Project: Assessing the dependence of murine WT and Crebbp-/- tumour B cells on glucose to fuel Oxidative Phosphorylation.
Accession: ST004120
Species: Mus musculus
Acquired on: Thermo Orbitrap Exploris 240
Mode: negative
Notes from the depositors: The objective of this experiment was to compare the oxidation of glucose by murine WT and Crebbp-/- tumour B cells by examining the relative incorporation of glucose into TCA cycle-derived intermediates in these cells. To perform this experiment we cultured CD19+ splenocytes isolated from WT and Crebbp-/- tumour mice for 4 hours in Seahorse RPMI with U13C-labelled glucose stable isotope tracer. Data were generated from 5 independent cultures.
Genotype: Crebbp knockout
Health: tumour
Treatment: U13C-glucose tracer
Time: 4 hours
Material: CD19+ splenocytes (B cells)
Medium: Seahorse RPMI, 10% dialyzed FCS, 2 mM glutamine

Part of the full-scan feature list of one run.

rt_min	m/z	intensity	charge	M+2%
15.55	442.782	1.8e5	-	-
15.55	602.676	1.8e5	-	-
15.55	119.002	1.5e5	-	-
15.55	200.903	1.5e5	-	-
15.55	156.914	1.2e5	-	-
15.55	664.676	1.0e5	-	-
15.55	542.738	9.0e4	-	-
15.55	724.614	8.8e4	-	-
15.55	260.906	7.9e4	-	-
15.55	495.764	6.2e4	-	-
15.55	168.057	5.8e4	-	-
15.55	196.906	5.8e4	-	-
15.55	603.707	5.0e4	-	-
15.55	623.685	5.0e4	-	-
15.55	826.568	4.7e4	-	-
15.55	614.698	4.6e4	-	-
15.55	473.750	4.1e4	-	-
15.55	666.675	4.0e4	-	-
15.57	480.738	4.8e5	-	-
15.57	320.844	3.2e5	-	-
15.57	97.984	2.7e5	-	-
15.57	564.720	2.2e5	1	-
15.57	74.968	1.9e5	-	-
15.57	420.800	1.8e5	-	-
15.57	294.826	1.4e5	-	-
15.57	141.974	1.3e5	-	-
15.57	338.815	1.0e5	-	-
15.57	474.730	8.5e4	-	-
15.57	322.842	7.5e4	-	-
15.57	444.779	5.6e4	-	-
15.57	536.730	5.3e4	-	-
15.57	511.738	4.5e4	-	-
15.57	620.713	4.5e4	-	-
15.57	210.882	4.4e4	-	-
15.57	110.001	4.3e4	-	-
15.57	604.739	4.1e4	-	-
15.57	631.672	4.0e4	-	-
15.57	596.720	4.0e4	-	-
15.57	522.754	3.9e4	-	-
15.58	292.828	4.4e5	-	-
15.58	496.712	2.3e5	-	-
15.58	580.694	1.9e5	-	-
15.58	458.756	1.7e5	-	-
15.58	216.916	1.6e5	-	-
15.58	618.650	9.9e4	-	-
15.58	172.926	9.8e4	-	-
15.58	536.704	9.7e4	-	-
15.58	702.633	9.2e4	-	-
15.58	642.695	8.7e4	-	-
15.58	520.756	8.1e4	-	-
15.58	130.975	7.8e4	-	-
15.58	582.692	7.3e4	-	-
15.58	824.571	7.1e4	-	-
15.58	561.716	6.2e4	-	-
15.58	115.004	5.9e4	-	-
15.58	254.872	5.8e4	-	-
15.58	764.632	5.1e4	-	-
15.58	240.857	4.9e4	-	-
15.58	864.525	4.8e4	-	-
15.58	704.631	4.5e4	-	-
15.58	696.624	4.5e4	-	-
15.58	438.772	4.5e4	-	-
15.58	726.676	4.4e4	-	-
15.58	707.667	4.3e4	-	-
15.58	238.898	4.2e4	-	-
15.58	878.500	3.9e4	-	-
15.58	177.931	3.7e4	-	-
15.60	336.817	3.2e5	-	-
15.60	414.766	3.1e5	-	-
15.60	498.710	1.1e5	-	-
15.60	558.712	9.6e4	-	-
15.60	172.917	9.2e4	-	-
15.60	376.771	9.0e4	-	-
15.60	96.989	7.4e4	-	-
15.60	298.862	7.1e4	-	-
15.60	620.648	6.5e4	-	-
15.60	718.607	6.3e4	-	-
15.60	430.740	6.0e4	-	-
15.60	512.685	5.2e4	-	-
15.60	562.715	5.2e4	-	-
15.60	673.663	4.7e4	-	-
15.60	254.863	4.7e4	-	-
15.60	802.588	4.5e4	-	-
15.60	842.543	4.3e4	-	-
15.60	560.710	4.1e4	-	-
15.60	644.666	4.0e4	-	-
15.60	656.689	3.9e4	-	-
15.60	658.643	3.8e4	-	-
15.60	570.703	3.7e4	-	-
15.60	818.562	3.7e4	-	-
15.60	644.693	3.6e4	-	-
15.62	374.773	2.3e5	-	-
15.62	482.735	1.8e5	-	-
15.62	436.774	1.4e5	-	-
15.62	416.764	1.2e5	-	-
15.62	404.826	1.0e5	-	-
15.62	680.650	9.7e4	-	-
15.62	596.668	9.3e4	-	-
15.62	566.718	7.8e4	-	-
15.62	604.674	7.2e4	-	-
